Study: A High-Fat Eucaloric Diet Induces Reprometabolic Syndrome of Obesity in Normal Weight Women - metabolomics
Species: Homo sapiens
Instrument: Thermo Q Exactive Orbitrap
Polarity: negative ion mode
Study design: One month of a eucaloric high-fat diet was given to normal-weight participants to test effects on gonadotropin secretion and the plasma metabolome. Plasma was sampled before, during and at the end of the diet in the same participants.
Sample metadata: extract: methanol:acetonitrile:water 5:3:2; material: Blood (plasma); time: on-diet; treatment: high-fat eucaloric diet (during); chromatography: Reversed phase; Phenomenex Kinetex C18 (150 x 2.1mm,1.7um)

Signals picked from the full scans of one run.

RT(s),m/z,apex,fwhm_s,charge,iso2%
87,246.890,2.5e4,3,-,-
87,177.983,2.4e4,8,-,-
87,330.915,2.1e4,3,-,-
87,322.949,2.0e4,3,-,-
87,364.907,1.7e4,2,-,-
87,398.903,1.4e4,3,-,-
87,320.925,1.4e4,2,-,-
87,298.943,1.3e4,3,-,-
87,152.977,3.1e5,4,-,-
87,232.965,2.2e5,5,-,-
87,286.938,1.9e5,3,-,-
87,220.965,1.5e5,4,-,-
87,128.979,9.2e4,4,-,-
87,102.955,8.5e4,5,-,-
87,184.915,6.2e4,5,-,-
87,104.953,3.2e4,4,-,-
87,344.931,1.8e4,3,-,-
87,178.980,1.7e4,5,-,-
87,276.909,1.3e4,2,-,-
88,302.969,2.3e5,4,1,-
88,234.981,2.2e5,4,-,-
88,368.941,1.9e5,4,-,-
88,300.953,1.8e5,4,-,-
88,354.925,1.5e5,2,-,-
88,288.953,1.4e5,3,-,-
88,370.957,1.1e5,3,-,-
88,436.928,1.0e5,3,-,-
88,218.963,7.6e4,4,-,-
88,422.913,7.3e4,3,-,-
88,340.946,7.1e4,3,-,-
88,356.941,5.7e4,3,-,-
88,394.918,5.2e4,2,-,-
88,408.934,5.2e4,3,-,-
88,490.900,4.7e4,2,-,-
88,476.921,4.4e4,3,-,-
88,438.945,4.1e4,3,-,-
88,462.906,3.7e4,2,-,-
88,384.936,2.9e4,4,-,-
88,612.897,2.8e4,2,-,-
88,460.890,2.5e4,2,-,-
88,424.928,2.5e4,2,-,-
88,474.905,2.1e4,2,-,-
88,406.918,2.1e4,2,-,-
88,528.877,2.1e4,2,-,-
88,342.873,2.0e4,2,-,-
88,480.906,1.7e4,3,-,-
88,140.979,1.7e4,8,-,-
88,558.888,1.6e4,2,-,-
88,334.941,1.6e4,2,-,-
88,356.889,1.6e4,2,-,-
88,412.919,1.4e4,2,-,-
88,316.985,2.9e5,4,1,-
88,180.972,2.5e5,5,-,-
88,248.961,2.2e5,4,-,-
88,314.969,1.2e5,4,-,-
88,384.972,1.2e5,3,-,-
88,246.981,1.1e5,6,-,-
88,450.944,1.0e5,3,-,-
88,316.948,7.6e4,4,-,-
88,518.931,7.2e4,3,-,-
88,258.987,6.7e4,6,-,-
88,398.951,6.6e4,3,-,-
88,504.916,6.5e4,3,-,-
88,229.019,6.3e4,2,-,-
88,452.960,4.6e4,3,-,-
88,116.971,4.6e4,9,-,-
88,114.989,4.4e4,5,-,-
88,572.903,3.5e4,2,-,-
88,490.936,3.3e4,3,-,-
88,198.931,3.3e4,10,-,-
88,544.909,3.2e4,2,-,-
88,466.939,2.8e4,3,-,-
88,422.949,2.8e4,4,-,-
88,558.924,2.7e4,3,-,-
88,312.959,2.7e4,4,-,-
88,129.975,2.5e4,5,-,-
88,640.890,2.2e4,2,-,-
88,288.901,2.1e4,5,-,-
88,610.881,2.0e4,2,-,-
88,542.893,1.9e4,2,-,-
88,530.893,1.7e4,2,-,-
88,250.000,1.7e4,4,-,-
88,624.897,1.5e4,2,-,-
89,586.919,4.8e4,3,-,-
89,436.964,2.3e4,3,-,-
89,626.911,1.8e4,2,-,-
89,370.905,1.4e4,2,-,-
89,654.907,3.0e4,2,-,-
89,572.940,2.1e4,3,-,-
89,170.006,1.2e4,3,-,-
90,248.997,2.9e5,5,-,-
90,398.988,1.5e5,3,1,-
90,382.957,1.5e5,3,-,-
90,141.010,1.2e5,3,-,-
90,532.947,9.7e4,3,-,-
90,328.985,7.4e4,5,-,-
90,466.975,6.0e4,3,-,-
90,562.958,4.8e4,3,-,-
90,480.954,4.7e4,5,-,-
90,668.923,4.6e4,3,-,-
